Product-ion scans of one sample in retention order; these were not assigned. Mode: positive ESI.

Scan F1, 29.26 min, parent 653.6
215.3 5
301.1 8
333.0 4
374.2 5
383.3 12
389.2 8
390.8 5
404.4 4
429.3 4
475.1 8
485.9 9
516.7 10
517.4 6
523.4 6
532.8 5
533.4 32
534.4 7
537.3 8
566.9 5
568.4 5
571.0 5
572.9 5
574.3 5
579.4 5
584.7 12
585.3 5
593.4 15
602.9 3
609.4 8
617.6 4
625.4 10
635.2 23
635.8 5
636.6 6
644.8 3
653.6 100

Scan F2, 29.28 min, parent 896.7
319.3 12
577.6 1
599.6 1
602.5 1
611.6 2
613.5 22
639.5 25
729.3 1
753.9 1
860.3 1
868.8 1
896.6 100

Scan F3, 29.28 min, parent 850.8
373.4 1
473.2 1
480.1 2
495.7 1
503.0 1
505.3 1
510.4 1
537.3 1
551.4 11
577.5 25
594.7 1
646.5 1
651.5 1
663.4 1
664.7 1
666.3 1
670.6 2
673.3 1
691.2 1
730.5 3
737.8 1
766.4 1
786.6 1
789.7 3
790.5 9
791.7 1
804.5 2
815.5 1
821.9 2
832.4 1
850.5 100

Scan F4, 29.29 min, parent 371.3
111.1 15
128.9 58
146.9 58
235.0 2
240.3 4
240.9 35
254.8 2
258.5 4
259.0 100
290.4 2
303.0 2
329.1 4
353.0 5
355.1 2
371.3 6

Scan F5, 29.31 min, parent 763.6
303.1 4
393.2 88
394.2 100
491.9 3
523.8 3
585.1 5
602.7 3
603.3 4
605.4 5
618.6 3
620.6 2
655.6 5
657.6 3
682.1 2
703.4 3
704.6 10
705.4 4
718.5 2
721.8 4
734.4 4
746.4 6
763.7 19

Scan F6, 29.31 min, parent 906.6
318.0 2
354.8 2
362.7 1
381.6 3
429.1 1
498.9 1
535.3 2
578.4 2
603.3 7
604.6 8
605.5 9
606.6 26
607.7 4
617.3 4
633.7 2
634.6 4
669.9 4
685.6 2
702.6 6
707.3 2
717.3 4
726.5 5
769.5 4
770.7 3
780.5 5
786.0 4
824.3 2
845.5 35
846.5 20
862.7 2
870.1 3
875.8 2
887.6 2
888.6 4
897.7 1
906.4 100

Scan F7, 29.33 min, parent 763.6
247.4 3
369.3 2
393.3 94
394.3 100
395.3 69
459.1 4
464.2 4
466.7 3
483.2 8
500.3 2
511.2 2
545.7 3
551.2 4
588.2 3
595.0 3
604.4 4
621.8 3
629.1 2
644.7 5
645.5 4
656.8 3
658.9 3
681.6 3
693.7 3
696.7 3
699.5 4
705.3 44
707.9 6
715.9 4
719.4 3
721.8 6
729.7 2
737.5 3
746.9 2

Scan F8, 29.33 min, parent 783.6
268.3 2
393.2 100
408.2 3
413.2 15
425.1 2
453.8 2
487.5 2
491.2 4
498.6 3
575.3 4
607.3 2
611.5 4
646.8 5
656.5 3
666.7 3
677.4 2
698.2 3
703.2 4
715.1 8
723.4 31
725.6 5
727.1 4
750.5 3
765.7 4
781.5 5
783.5 16

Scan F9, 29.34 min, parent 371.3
111.0 13
129.0 61
129.9 10
146.9 65
147.9 9
240.9 36
241.9 13
258.4 3
259.1 100
260.0 41
354.3 3

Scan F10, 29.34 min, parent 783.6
299.0 3
302.2 6
313.3 3
393.3 100
394.3 79
413.2 20
414.3 29
435.4 3
479.5 3
485.4 3
501.4 3
511.3 3
523.5 15
541.4 4
544.7 4
572.8 6
585.7 6
603.4 3
608.1 4
613.7 4
647.6 3
653.4 6
654.8 4
656.5 11
657.7 7
662.7 4
666.8 4
678.5 3
716.4 4
724.4 3
726.1 9
738.4 5
740.8 2
766.2 14
766.9 7
783.9 57

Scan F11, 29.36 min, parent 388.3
131.2 4
154.1 4
155.1 6
173.1 4
175.0 3
187.3 3
200.8 8
207.0 14
214.0 3
239.0 2
253.2 2
257.0 4
260.0 5
262.2 12
272.4 5
277.1 7
287.3 7
292.1 4
298.3 2
300.1 3
310.2 7
316.0 4
317.1 7
319.5 4
320.1 7
325.4 3
328.6 3
329.3 5
346.6 14
355.3 4
360.2 6
362.0 6
367.1 3
371.0 40
372.5 2
388.3 100

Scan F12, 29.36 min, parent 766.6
317.4 4
376.3 15
393.2 39
394.3 62
395.3 100
396.1 24
436.4 3
440.0 4
442.4 9
447.3 3
461.2 7
464.2 5
479.2 3
485.5 8
513.4 6
529.1 4
586.2 3
588.5 14
589.3 5
590.2 13
592.4 4
603.2 3
605.0 8
629.5 4
645.1 6
647.2 6
648.3 4
657.7 11
662.4 9
698.6 4
706.4 42
722.7 9
748.3 12
748.9 25
756.9 2
766.3 21

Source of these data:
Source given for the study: sea water
Mass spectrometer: TSQ Vantage (Thermo Scientific)
Setting: coastal bay, surface water
Material: surface seawater
Method: reverse phase LC, TSQ Vantage SRM, ESI
Title: MetaboLights MTBLS293 - GNPS Metabolites from surface seawater collected in Narragansett Bay
